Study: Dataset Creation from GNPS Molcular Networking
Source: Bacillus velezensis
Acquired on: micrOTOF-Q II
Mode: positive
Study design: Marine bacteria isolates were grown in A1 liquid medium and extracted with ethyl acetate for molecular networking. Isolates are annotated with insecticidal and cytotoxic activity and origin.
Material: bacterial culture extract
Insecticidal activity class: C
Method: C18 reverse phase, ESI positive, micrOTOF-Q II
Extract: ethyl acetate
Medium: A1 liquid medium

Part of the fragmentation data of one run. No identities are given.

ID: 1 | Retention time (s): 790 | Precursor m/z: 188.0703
ProductMz | Height
----- | -----
102.044 | 100
117.058 | 76
128.042 | 50
129.065 | 29
130.055 | 27
103.050 | 22
115.049 | 15
169.074 | 15
127.108 | 14
71.911 | 13
93.053 | 13
160.120 | 13
111.104 | 12
133.070 | 11

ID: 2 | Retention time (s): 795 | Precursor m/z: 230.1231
ProductMz | Height
----- | -----
172.074 | 100
128.068 | 67
115.052 | 61
94.058 | 59
144.073 | 59
188.112 | 57
131.050 | 48
110.061 | 45
117.069 | 45
103.052 | 42
130.063 | 40
173.077 | 39
118.069 | 39
141.061 | 38

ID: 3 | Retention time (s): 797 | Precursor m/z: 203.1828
ProductMz | Height
----- | -----
115.052 | 100
113.052 | 59
95.080 | 52
120.080 | 39
123.108 | 39
135.117 | 39
121.029 | 37
118.061 | 33
104.065 | 30
147.115 | 29
140.103 | 28
109.094 | 20
178.968 | 15
107.029 | 9

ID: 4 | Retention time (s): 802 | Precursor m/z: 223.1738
ProductMz | Height
----- | -----
91.048 | 100
107.088 | 70
117.058 | 57
105.068 | 51
111.074 | 51
93.062 | 44
94.038 | 36
109.095 | 32
119.089 | 31
97.065 | 30
113.118 | 30
95.089 | 29
135.084 | 29
122.079 | 26

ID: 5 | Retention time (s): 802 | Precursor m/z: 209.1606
ProductMz | Height
----- | -----
115.053 | 100
90.040 | 31
95.080 | 29
97.095 | 28
100.071 | 27
140.041 | 23
99.085 | 23
110.056 | 23
92.045 | 22
121.079 | 21
167.071 | 21
94.049 | 20
142.075 | 20
151.092 | 19

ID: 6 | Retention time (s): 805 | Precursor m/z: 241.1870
ProductMz | Height
----- | -----
107.084 | 100
125.093 | 73
109.098 | 64
97.095 | 52
95.080 | 48
105.072 | 37
93.064 | 27
121.098 | 22
111.077 | 21
91.050 | 19
96.085 | 18
135.104 | 17
115.050 | 14
123.097 | 13

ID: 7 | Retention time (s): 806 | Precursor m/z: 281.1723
ProductMz | Height
----- | -----
279.226 | 100
107.084 | 54
95.080 | 48
91.048 | 28
142.111 | 25
147.116 | 23
109.101 | 20
117.046 | 20
263.140 | 19
265.083 | 19
98.049 | 17
204.091 | 17
265.209 | 16
108.037 | 16

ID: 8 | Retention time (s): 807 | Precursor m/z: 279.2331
ProductMz | Height
----- | -----
109.107 | 100
119.084 | 91
132.040 | 53
96.085 | 43
91.050 | 43
95.063 | 38
114.086 | 38
263.083 | 37
262.100 | 37
277.131 | 36
107.084 | 35
108.079 | 33
112.059 | 33
115.051 | 32

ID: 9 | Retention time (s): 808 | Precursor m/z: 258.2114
ProductMz | Height
----- | -----
127.108 | 100
144.139 | 54
105.065 | 31
107.080 | 25
128.114 | 18
93.067 | 16
95.085 | 16
115.049 | 14
109.091 | 13
104.046 | 12
119.077 | 12
121.091 | 10
112.071 | 10
133.092 | 9

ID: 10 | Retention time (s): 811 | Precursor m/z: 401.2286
ProductMz | Height
----- | -----
98.093 | 100
399.341 | 13
126.126 | 10
99.097 | 7
105.069 | 5

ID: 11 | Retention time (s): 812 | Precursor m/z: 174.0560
ProductMz | Height
----- | -----
113.036 | 100
115.020 | 60
129.040 | 57
130.071 | 57
85.056 | 46
96.036 | 45
157.078 | 43
103.056 | 37

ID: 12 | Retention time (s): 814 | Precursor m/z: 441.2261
ProductMz | Height
----- | -----
441.221 | 100
368.216 | 4
439.239 | 3
107.080 | 3
130.060 | 2
426.221 | 2
407.295 | 2
280.171 | 2
390.194 | 2
395.299 | 1
312.154 | 1
291.209 | 1
111.080 | 1
386.224 | 1

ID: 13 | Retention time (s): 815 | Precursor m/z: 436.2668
ProductMz | Height
----- | -----
383.219 | 100
365.207 | 58
105.068 | 38
347.202 | 34
384.222 | 27
107.071 | 23
117.071 | 19
129.068 | 17
91.051 | 17
103.052 | 15
367.226 | 15
366.211 | 14
115.056 | 12
128.062 | 11

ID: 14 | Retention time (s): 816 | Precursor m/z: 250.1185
ProductMz | Height
----- | -----
134.044 | 100
107.035 | 81
182.051 | 48
109.048 | 40
108.040 | 22
149.998 | 13
135.044 | 9
165.021 | 7
183.056 | 5
125.001 | 5
119.034 | 5

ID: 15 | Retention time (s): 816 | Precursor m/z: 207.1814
ProductMz | Height
----- | -----
105.076 | 100
91.052 | 95
95.075 | 94
123.097 | 65
93.064 | 55
135.088 | 49
147.086 | 46
101.032 | 43
122.105 | 42
129.040 | 42
115.048 | 40
109.097 | 38
128.057 | 38
117.066 | 35

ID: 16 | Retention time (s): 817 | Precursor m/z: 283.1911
ProductMz | Height
----- | -----
107.083 | 100
123.112 | 67
105.066 | 53
115.053 | 35
265.161 | 35
281.158 | 33
136.144 | 24
119.072 | 24
121.080 | 23
130.061 | 23
131.116 | 22
215.150 | 22
91.053 | 22
168.132 | 20

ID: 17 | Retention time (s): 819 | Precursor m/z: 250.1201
ProductMz | Height
----- | -----
134.045 | 100
107.035 | 67
182.051 | 33
109.050 | 31
149.999 | 17
108.041 | 14
135.046 | 9
165.023 | 6
119.031 | 5
125.000 | 5

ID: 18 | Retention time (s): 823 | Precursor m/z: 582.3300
ProductMz | Height
----- | -----
367.224 | 100
349.214 | 59
368.230 | 24
350.221 | 24
418.250 | 22
385.240 | 21
105.068 | 18
281.168 | 17
323.185 | 16
117.068 | 16
250.112 | 14
283.175 | 11
129.064 | 11
131.083 | 10

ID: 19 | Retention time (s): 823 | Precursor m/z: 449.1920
ProductMz | Height
----- | -----
390.150 | 100
430.261 | 71
299.169 | 59
397.188 | 58
433.211 | 51
447.246 | 48
107.077 | 47
121.093 | 44
152.060 | 40
399.221 | 39
429.178 | 37
372.148 | 36
99.085 | 36
137.040 | 34

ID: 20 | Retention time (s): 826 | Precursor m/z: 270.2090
ProductMz | Height
----- | -----
156.135 | 100
121.096 | 61
97.063 | 46
93.068 | 42
95.079 | 36
107.084 | 26
138.132 | 26
253.198 | 25
139.117 | 24
105.068 | 21
112.105 | 19
91.047 | 18
140.104 | 15
98.072 | 12

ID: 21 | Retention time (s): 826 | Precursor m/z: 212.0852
ProductMz | Height
----- | -----
140.050 | 100
113.036 | 69
115.049 | 26
114.036 | 15
141.068 | 9
139.043 | 8
93.062 | 8
167.069 | 8
97.058 | 7
129.055 | 6
157.055 | 6
155.061 | 5
116.054 | 5
139.912 | 4

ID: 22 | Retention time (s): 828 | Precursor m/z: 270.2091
ProductMz | Height
----- | -----
270.206 | 100
156.140 | 73
95.083 | 29
121.100 | 29
252.195 | 26
93.063 | 24
139.111 | 22
138.131 | 20
140.107 | 19
96.080 | 12
126.089 | 12
97.067 | 10
253.204 | 8
98.089 | 7

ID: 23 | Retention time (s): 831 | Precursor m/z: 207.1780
ProductMz | Height
----- | -----
107.080 | 100
109.095 | 77
119.081 | 58
121.071 | 58
95.079 | 57
105.066 | 45
91.046 | 38
117.065 | 37
137.084 | 30
111.080 | 25
135.102 | 23
93.071 | 19
130.082 | 19
106.076 | 19

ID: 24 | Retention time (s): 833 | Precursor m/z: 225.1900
ProductMz | Height
----- | -----
95.080 | 100
107.085 | 94
109.092 | 55
115.049 | 37
91.049 | 37
93.072 | 35
105.071 | 32
119.087 | 32
128.058 | 28
110.111 | 27
96.992 | 24
103.060 | 24
117.061 | 23
167.072 | 23

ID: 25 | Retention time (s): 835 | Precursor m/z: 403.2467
ProductMz | Height
----- | -----
368.273 | 100
120.063 | 45
367.224 | 38
102.052 | 35
369.283 | 29
105.067 | 28
91.048 | 27
109.099 | 19
401.359 | 18
350.257 | 16
385.239 | 16
131.076 | 13
115.050 | 13
103.051 | 12

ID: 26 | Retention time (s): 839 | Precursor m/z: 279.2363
ProductMz | Height
----- | -----
100.073 | 100
91.051 | 62
129.067 | 42
109.098 | 26
95.082 | 25
105.075 | 22
125.080 | 20
112.073 | 18
263.169 | 16
128.064 | 16
111.047 | 16
114.098 | 12
121.019 | 12
118.074 | 11

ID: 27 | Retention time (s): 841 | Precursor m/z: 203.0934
ProductMz | Height
----- | -----
115.050 | 100
116.056 | 70
95.079 | 55
123.071 | 54
105.071 | 50
117.062 | 47
132.964 | 41
100.068 | 39
103.059 | 38
99.076 | 37
132.100 | 37
91.056 | 36
114.048 | 35
140.109 | 33

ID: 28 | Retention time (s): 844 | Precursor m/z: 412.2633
ProductMz | Height
----- | -----
412.267 | 100
350.264 | 14
410.265 | 12
110.072 | 11
392.287 | 11
393.274 | 6
394.261 | 6
293.205 | 4
312.220 | 3
346.268 | 2
351.268 | 2
396.261 | 2
311.218 | 2
172.129 | 2

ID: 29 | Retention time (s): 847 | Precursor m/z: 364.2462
ProductMz | Height
----- | -----
364.242 | 100
310.091 | 3
105.063 | 2
347.198 | 2
348.248 | 2
93.072 | 2
91.051 | 1
108.074 | 1
323.151 | 1
362.207 | 1
313.210 | 1
298.108 | 1
109.095 | 1
144.081 | 1

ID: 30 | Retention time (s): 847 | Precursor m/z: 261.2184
ProductMz | Height
----- | -----
109.099 | 100
95.083 | 88
91.050 | 48
119.084 | 36
97.096 | 36
105.069 | 33
107.086 | 28
123.116 | 24
111.112 | 22
133.096 | 18
93.068 | 13
121.093 | 12
96.085 | 10
103.050 | 8

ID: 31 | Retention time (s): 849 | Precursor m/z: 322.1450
ProductMz | Height
----- | -----
322.142 | 100
107.047 | 22
108.055 | 2
264.101 | 2
105.067 | 1

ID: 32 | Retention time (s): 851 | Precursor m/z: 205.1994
ProductMz | Height
----- | -----
109.100 | 100
105.068 | 76
95.084 | 68
121.097 | 54
107.081 | 30
95.001 | 29
91.048 | 27
135.116 | 27
103.067 | 22
162.049 | 22
110.105 | 22
116.047 | 22
149.093 | 21
121.040 | 16

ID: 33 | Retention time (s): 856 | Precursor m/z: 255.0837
ProductMz | Height
----- | -----
154.068 | 100
128.047 | 59
95.081 | 40
155.063 | 33
181.076 | 32
109.097 | 30
113.039 | 28
107.086 | 23
117.061 | 23
91.051 | 22
105.070 | 20
146.059 | 19
129.052 | 19
227.091 | 18

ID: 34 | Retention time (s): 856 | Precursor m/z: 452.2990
ProductMz | Height
----- | -----
416.277 | 100
136.074 | 70
119.046 | 44
417.280 | 37
370.272 | 36
91.047 | 19
123.042 | 17
105.065 | 17
317.160 | 15
371.282 | 15
401.229 | 14
434.294 | 13
299.151 | 13
381.186 | 11

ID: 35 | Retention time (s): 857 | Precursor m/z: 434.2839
ProductMz | Height
----- | -----
365.211 | 100
383.219 | 82
105.065 | 64
117.068 | 49
346.237 | 42
91.047 | 42
347.204 | 35
103.052 | 24
119.077 | 22
131.082 | 21
370.253 | 21
416.245 | 21
107.070 | 20
115.051 | 19

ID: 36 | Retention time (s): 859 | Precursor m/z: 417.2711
ProductMz | Height
----- | -----
382.292 | 100
120.062 | 46
417.273 | 41
102.052 | 31
105.068 | 30
112.073 | 24
364.279 | 22
397.295 | 18
380.277 | 16
383.297 | 15
372.279 | 14
398.301 | 13
302.102 | 13
103.054 | 13

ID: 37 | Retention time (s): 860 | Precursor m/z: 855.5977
ProductMz | Height
----- | -----
390.281 | 100
391.289 | 98
120.063 | 34
374.283 | 33
466.306 | 25
392.282 | 21
354.267 | 17
467.324 | 17
441.227 | 16
372.279 | 15
412.282 | 15
413.281 | 13
337.262 | 12
102.053 | 11

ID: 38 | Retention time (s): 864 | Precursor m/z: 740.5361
ProductMz | Height
----- | -----
466.314 | 100
332.245 | 58
412.281 | 52
408.307 | 49
430.293 | 44
448.307 | 38
337.248 | 37
314.231 | 34
354.276 | 32
372.287 | 30
455.180 | 27
382.251 | 25
467.310 | 24
319.242 | 22

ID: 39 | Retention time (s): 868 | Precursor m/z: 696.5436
ProductMz | Height
----- | -----
408.309 | 100
372.288 | 59
354.278 | 54
390.298 | 30
409.312 | 29
337.251 | 24
373.291 | 16
355.279 | 14
319.241 | 11
391.301 | 9
338.253 | 7
100.072 | 5
410.309 | 5

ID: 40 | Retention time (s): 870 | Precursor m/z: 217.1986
ProductMz | Height
----- | -----
91.049 | 100
103.051 | 63
105.069 | 30
109.099 | 30
92.054 | 24
147.115 | 22
133.090 | 21
104.069 | 20
119.086 | 20
121.096 | 20
118.059 | 18
117.071 | 16
135.114 | 16
131.081 | 15

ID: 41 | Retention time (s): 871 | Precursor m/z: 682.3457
ProductMz | Height
----- | -----
367.226 | 100
349.215 | 58
368.227 | 28
385.235 | 18
350.221 | 15
396.264 | 14
105.068 | 11
117.068 | 7
131.081 | 6
129.068 | 5
386.239 | 5
369.230 | 5
351.224 | 5

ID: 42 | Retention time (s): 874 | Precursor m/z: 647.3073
ProductMz | Height
----- | -----
367.225 | 100
349.214 | 60
368.225 | 28
105.068 | 18
385.231 | 13
350.219 | 11
117.068 | 9
131.085 | 8
129.066 | 8
305.197 | 7
91.048 | 6
611.276 | 6
331.208 | 5
107.072 | 4

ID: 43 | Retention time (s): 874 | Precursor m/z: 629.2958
ProductMz | Height
----- | -----
349.212 | 100
367.220 | 40
350.215 | 25
105.066 | 25
611.290 | 21
368.220 | 18
101.021 | 14
593.269 | 13
355.232 | 12
627.336 | 9
107.088 | 8
117.073 | 8
451.246 | 8
351.226 | 8

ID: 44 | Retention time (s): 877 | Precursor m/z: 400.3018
ProductMz | Height
----- | -----
398.338 | 100
365.215 | 87
95.082 | 47
105.069 | 38
366.239 | 26
383.236 | 23
384.280 | 22
115.051 | 19
120.063 | 19
117.066 | 18
364.283 | 17
107.048 | 17
121.061 | 16
381.201 | 15

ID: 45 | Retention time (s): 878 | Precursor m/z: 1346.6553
ProductMz | Height
----- | -----
682.342 | 100
367.224 | 53
683.344 | 38
349.214 | 27
368.230 | 15
687.298 | 13
684.345 | 10
647.302 | 7
385.236 | 7
350.219 | 6

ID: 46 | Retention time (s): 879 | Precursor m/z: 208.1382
ProductMz | Height
----- | -----
94.061 | 100
108.079 | 72
166.123 | 37
122.093 | 36
96.075 | 35
95.067 | 31
107.068 | 14
165.102 | 13
106.062 | 11
120.077 | 11
121.073 | 9
164.095 | 9
123.099 | 9
93.052 | 9

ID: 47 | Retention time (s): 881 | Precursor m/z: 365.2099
ProductMz | Height
----- | -----
105.067 | 100
117.065 | 73
347.197 | 69
115.050 | 62
128.060 | 46
103.052 | 43
349.223 | 39
95.079 | 33
119.042 | 33
116.061 | 32
348.211 | 29
253.160 | 28
129.069 | 28
331.192 | 28

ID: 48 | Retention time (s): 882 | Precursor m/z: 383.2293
ProductMz | Height
----- | -----
105.072 | 100
365.213 | 81
347.201 | 72
91.049 | 56
117.072 | 55
366.248 | 50
129.068 | 45
103.052 | 38
115.053 | 36
107.050 | 34
95.079 | 33
141.077 | 30
131.082 | 27
381.272 | 25

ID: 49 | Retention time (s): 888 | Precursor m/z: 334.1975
ProductMz | Height
----- | -----
106.047 | 100
279.236 | 96
297.235 | 92
315.259 | 53
95.083 | 44
109.094 | 32
117.070 | 31
115.051 | 30
314.223 | 30
107.084 | 28
121.093 | 26
129.071 | 24
105.067 | 19
119.081 | 18

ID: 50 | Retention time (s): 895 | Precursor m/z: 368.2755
ProductMz | Height
----- | -----
349.216 | 100
105.066 | 94
366.248 | 81
91.050 | 55
120.060 | 53
352.273 | 45
108.045 | 44
107.082 | 42
350.256 | 34
306.244 | 33
141.067 | 33
131.083 | 32
284.162 | 28
303.207 | 27

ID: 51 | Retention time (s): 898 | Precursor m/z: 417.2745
ProductMz | Height
----- | -----
417.272 | 100
382.292 | 71
120.064 | 40
102.052 | 19
380.277 | 16
364.285 | 16
383.298 | 15
105.068 | 12
398.286 | 6
303.201 | 6
310.238 | 5
95.080 | 5
358.235 | 5
400.306 | 5

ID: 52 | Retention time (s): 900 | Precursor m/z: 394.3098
ProductMz | Height
----- | -----
394.308 | 100
98.093 | 16
378.268 | 3
126.126 | 1
105.065 | 1
133.103 | 1
99.094 | 1
108.040 | 1
119.080 | 1
379.280 | 1

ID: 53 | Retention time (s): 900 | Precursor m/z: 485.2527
ProductMz | Height
----- | -----
367.223 | 100
349.227 | 85
483.312 | 49
350.214 | 47
105.061 | 38
142.081 | 37
451.363 | 34
98.089 | 34
129.068 | 32
331.208 | 30
107.058 | 27
368.227 | 24
167.088 | 23
289.166 | 22

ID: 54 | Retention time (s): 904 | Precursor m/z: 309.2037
ProductMz | Height
----- | -----
309.202 | 100
307.186 | 5
103.053 | 4
293.218 | 4
119.046 | 4
271.120 | 3
95.048 | 2
97.101 | 2
111.128 | 2
265.092 | 2
91.047 | 2
283.098 | 2
120.060 | 2
291.192 | 2

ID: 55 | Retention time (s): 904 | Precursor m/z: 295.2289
ProductMz | Height
----- | -----
105.080 | 100
259.187 | 96
98.069 | 93
277.146 | 91
187.148 | 88
138.127 | 80
277.219 | 75
293.130 | 71
109.098 | 70
123.044 | 70
280.277 | 70
94.061 | 68
293.254 | 68
93.062 | 63

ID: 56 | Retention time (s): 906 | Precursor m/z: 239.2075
ProductMz | Height
----- | -----
95.081 | 100
107.082 | 23
91.050 | 23
109.105 | 23
105.067 | 18
97.087 | 14
103.049 | 14
94.059 | 13
108.060 | 12
175.146 | 12
112.110 | 9
92.054 | 9
110.082 | 9
121.092 | 8

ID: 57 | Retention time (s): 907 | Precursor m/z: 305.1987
ProductMz | Height
----- | -----
95.081 | 100
137.044 | 89
251.200 | 65
109.097 | 65
105.068 | 39
107.083 | 38
110.034 | 25
119.085 | 22
121.098 | 22
119.028 | 22
269.201 | 21
305.199 | 20
91.052 | 19
123.116 | 19

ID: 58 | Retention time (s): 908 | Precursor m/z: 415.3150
ProductMz | Height
----- | -----
382.292 | 100
397.306 | 66
120.062 | 42
126.089 | 33
102.052 | 25
379.290 | 24
364.275 | 16
380.296 | 12
413.307 | 11
112.074 | 10
381.273 | 10
398.313 | 7
396.262 | 6
130.078 | 6

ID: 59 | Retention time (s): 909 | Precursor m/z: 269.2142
ProductMz | Height
----- | -----
95.081 | 100
109.100 | 86
107.085 | 39
111.114 | 28
119.080 | 21
121.100 | 21
91.048 | 20
105.071 | 20
133.100 | 17
97.080 | 15
123.116 | 14
137.099 | 13
94.069 | 9
93.068 | 9

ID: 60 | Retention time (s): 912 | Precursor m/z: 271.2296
ProductMz | Height
----- | -----
95.082 | 100
105.068 | 92
109.101 | 91
91.049 | 57
111.113 | 41
119.084 | 34
123.112 | 33
107.083 | 30
133.103 | 30
121.100 | 28
97.091 | 25
93.064 | 16
135.120 | 15
137.126 | 13

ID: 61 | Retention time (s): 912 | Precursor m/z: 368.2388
ProductMz | Height
----- | -----
366.259 | 100
306.242 | 31
350.233 | 27
366.152 | 22
105.067 | 21
352.285 | 13
299.102 | 11
118.079 | 10
349.219 | 10
307.242 | 9
107.071 | 9
310.093 | 9
298.091 | 8
351.235 | 8

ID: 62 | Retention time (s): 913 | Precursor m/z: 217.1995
ProductMz | Height
----- | -----
105.068 | 100
119.084 | 44
91.052 | 38
103.054 | 31
131.082 | 30
133.097 | 30
93.067 | 27
95.083 | 25
107.085 | 22
109.099 | 21
117.067 | 19
92.053 | 17
106.067 | 16
115.060 | 14

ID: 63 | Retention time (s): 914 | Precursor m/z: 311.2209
ProductMz | Height
----- | -----
311.218 | 100
309.201 | 19
294.200 | 11
105.066 | 5
91.048 | 5
121.061 | 4
276.192 | 4
109.094 | 3
277.215 | 3
95.081 | 2
295.215 | 2
93.066 | 2
135.111 | 2
107.080 | 2

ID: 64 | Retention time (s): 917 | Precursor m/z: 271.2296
ProductMz | Height
----- | -----
95.081 | 100
105.067 | 79
109.098 | 60
107.083 | 48
91.049 | 37
111.109 | 31
119.084 | 31
97.095 | 26
139.108 | 14
93.065 | 13
106.071 | 12
123.114 | 11
121.095 | 11
135.113 | 10

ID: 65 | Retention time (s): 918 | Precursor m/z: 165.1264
ProductMz | Height
----- | -----
105.062 | 100
107.094 | 43
119.095 | 22
93.041 | 14
145.130 | 5

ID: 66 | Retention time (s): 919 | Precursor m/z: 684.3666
ProductMz | Height
----- | -----
367.227 | 100
396.264 | 91
369.241 | 83
349.212 | 51
351.227 | 48
387.251 | 34
394.254 | 33
368.230 | 32
397.266 | 29
370.245 | 24
350.216 | 20
105.068 | 18
352.225 | 17
395.247 | 12

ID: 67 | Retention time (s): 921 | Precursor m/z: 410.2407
ProductMz | Height
----- | -----
408.265 | 100
392.240 | 21
348.253 | 15
394.287 | 12
390.168 | 7
373.138 | 7
309.190 | 6
102.056 | 5
105.072 | 5
275.190 | 5
366.219 | 5
381.116 | 5
391.243 | 4

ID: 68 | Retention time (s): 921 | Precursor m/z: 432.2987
ProductMz | Height
----- | -----
354.260 | 100
120.062 | 38
355.264 | 25
282.202 | 23
378.292 | 16
102.053 | 14
396.295 | 13
336.247 | 13
430.267 | 8
414.309 | 7
415.258 | 7
363.195 | 6
95.079 | 6
93.063 | 6

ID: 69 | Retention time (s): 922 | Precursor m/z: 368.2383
ProductMz | Height
----- | -----
368.239 | 100
350.227 | 11
306.242 | 11
352.283 | 5
322.272 | 5
105.064 | 4
366.159 | 3
324.285 | 3
91.045 | 2
109.093 | 2
118.083 | 2
117.068 | 2
95.081 | 2
115.062 | 2

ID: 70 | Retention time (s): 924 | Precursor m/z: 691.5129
ProductMz | Height
----- | -----
328.248 | 100
120.064 | 76
346.258 | 41
329.251 | 27
102.052 | 20
347.261 | 12
310.237 | 4

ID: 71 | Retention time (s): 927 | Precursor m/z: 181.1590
ProductMz | Height
----- | -----
107.109 | 100
95.077 | 56
91.063 | 50
93.068 | 37
109.017 | 35
138.053 | 35
115.065 | 32
103.048 | 29
121.059 | 27
122.095 | 25
81.085 | 17
95.003 | 8
155.823 | 8
114.067 | 5

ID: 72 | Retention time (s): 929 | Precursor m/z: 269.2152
ProductMz | Height
----- | -----
95.081 | 100
109.099 | 88
105.067 | 47
107.083 | 45
93.065 | 30
91.049 | 29
119.086 | 29
125.100 | 27
97.094 | 25
123.111 | 21
121.098 | 20
111.078 | 19
133.103 | 18
135.116 | 13

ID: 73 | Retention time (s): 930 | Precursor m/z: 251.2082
ProductMz | Height
----- | -----
95.081 | 100
109.102 | 89
105.069 | 22
91.049 | 19
93.065 | 19
107.083 | 19
123.114 | 15
110.098 | 14
119.082 | 13
121.103 | 9
133.097 | 8
111.080 | 8
106.067 | 7
96.084 | 7

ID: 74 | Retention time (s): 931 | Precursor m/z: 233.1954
ProductMz | Height
----- | -----
91.052 | 100
105.068 | 83
133.097 | 65
95.086 | 53
115.048 | 51
93.067 | 42
107.084 | 39
131.087 | 38
103.047 | 37
109.096 | 29
117.067 | 24
121.099 | 20
135.122 | 17
145.091 | 17

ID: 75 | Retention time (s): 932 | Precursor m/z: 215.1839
ProductMz | Height
----- | -----
105.065 | 100
91.049 | 88
187.164 | 23
93.064 | 23
147.115 | 23
116.058 | 21
115.051 | 21
99.043 | 17
118.070 | 17
131.103 | 16
95.088 | 15
119.834 | 12
122.050 | 6
120.027 | 6

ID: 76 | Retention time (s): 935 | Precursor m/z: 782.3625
ProductMz | Height
----- | -----
367.223 | 100
349.215 | 99
368.235 | 40
350.220 | 39
438.280 | 35
439.256 | 21
410.276 | 14
440.270 | 13
396.270 | 13
437.260 | 11
441.232 | 11
436.254 | 11
331.200 | 7
105.069 | 7

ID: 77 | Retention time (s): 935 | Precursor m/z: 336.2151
ProductMz | Height
----- | -----
117.068 | 100
336.213 | 97
105.070 | 89
319.205 | 53
318.108 | 49
119.082 | 49
106.068 | 47
320.224 | 39
94.052 | 36
91.048 | 36
129.061 | 35
280.079 | 32
188.075 | 31
144.034 | 30

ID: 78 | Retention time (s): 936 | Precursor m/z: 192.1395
ProductMz | Height
----- | -----
119.047 | 100
91.049 | 37
92.054 | 11
100.072 | 8

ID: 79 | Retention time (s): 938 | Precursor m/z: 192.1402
ProductMz | Height
----- | -----
119.047 | 100
91.050 | 29
120.050 | 12
100.072 | 10

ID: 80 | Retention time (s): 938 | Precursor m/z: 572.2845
ProductMz | Height
----- | -----
271.223 | 100
367.227 | 56
269.211 | 46
105.067 | 40
289.226 | 30
311.216 | 27
349.214 | 25
106.047 | 23
368.232 | 22
117.065 | 16
95.080 | 16
572.289 | 15
107.085 | 15
109.099 | 14

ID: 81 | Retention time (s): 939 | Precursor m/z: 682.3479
ProductMz | Height
----- | -----
367.226 | 100
369.240 | 37
351.231 | 35
349.214 | 33
368.232 | 29
396.269 | 19
350.222 | 15
105.068 | 15
385.234 | 13
370.244 | 9
117.068 | 8
129.071 | 8
394.248 | 7
352.236 | 7

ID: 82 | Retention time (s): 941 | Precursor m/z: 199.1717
ProductMz | Height
----- | -----
107.085 | 100
91.051 | 45
95.078 | 45
109.096 | 40
121.098 | 31
105.071 | 25
108.089 | 23
93.067 | 20
97.072 | 19
125.104 | 12
111.082 | 10
98.092 | 7
128.051 | 7
135.120 | 7

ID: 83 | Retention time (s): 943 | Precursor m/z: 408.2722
ProductMz | Height
----- | -----
408.272 | 100
309.202 | 5
348.244 | 3
392.248 | 3
120.078 | 3
406.274 | 2
291.188 | 2
107.076 | 1
95.078 | 1
390.266 | 1
276.189 | 1
347.712 | 1
273.150 | 1
310.212 | 1

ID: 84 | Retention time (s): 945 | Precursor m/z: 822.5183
ProductMz | Height
----- | -----
385.236 | 100
367.225 | 91
386.239 | 60
368.228 | 59
289.142 | 35
349.215 | 32
350.218 | 20
131.083 | 15
117.068 | 13
290.146 | 11
387.243 | 11
369.233 | 11
420.270 | 8
129.069 | 8

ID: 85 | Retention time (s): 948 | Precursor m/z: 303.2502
ProductMz | Height
----- | -----
95.079 | 100
109.101 | 78
105.068 | 75
266.248 | 58
111.114 | 56
269.211 | 54
251.201 | 45
107.085 | 42
284.257 | 38
133.102 | 37
119.086 | 31
121.098 | 30
97.065 | 26
91.050 | 21

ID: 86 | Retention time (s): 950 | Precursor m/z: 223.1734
ProductMz | Height
----- | -----
109.099 | 100
91.050 | 79
107.075 | 54
136.099 | 47
103.074 | 43
111.072 | 43
167.077 | 43
95.077 | 41
108.084 | 38
92.046 | 37
115.054 | 37
121.060 | 34
124.969 | 34
123.112 | 30

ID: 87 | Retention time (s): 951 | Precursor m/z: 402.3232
ProductMz | Height
----- | -----
366.297 | 100
320.297 | 43
132.100 | 26
118.084 | 20
367.297 | 20
106.047 | 19
368.275 | 17
348.285 | 15
321.302 | 13
350.262 | 12
107.082 | 11
119.081 | 9
384.306 | 9
364.243 | 7

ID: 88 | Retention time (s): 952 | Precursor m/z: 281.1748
ProductMz | Height
----- | -----
266.236 | 100
281.174 | 92
265.094 | 59
128.060 | 38
105.066 | 35
119.079 | 32
115.050 | 31
99.043 | 28
267.227 | 28
95.090 | 26
131.069 | 26
152.057 | 25
93.071 | 24
263.204 | 24

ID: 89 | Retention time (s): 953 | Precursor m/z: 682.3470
ProductMz | Height
----- | -----
367.226 | 100
349.215 | 34
368.228 | 31
385.237 | 25
105.068 | 19
117.069 | 16
129.069 | 11
350.217 | 10
133.097 | 10
386.238 | 8
107.079 | 6
109.097 | 6
380.237 | 6
131.082 | 5

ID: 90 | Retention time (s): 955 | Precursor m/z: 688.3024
ProductMz | Height
----- | -----
344.243 | 100
688.301 | 83
328.245 | 40
271.225 | 24
120.065 | 19
284.256 | 14
302.270 | 13
345.244 | 10
326.236 | 9
303.069 | 9
346.260 | 9
102.050 | 8
370.287 | 8
289.233 | 8

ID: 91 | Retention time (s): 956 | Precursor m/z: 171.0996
ProductMz | Height
----- | -----
104.043 | 100
115.053 | 98
110.097 | 67
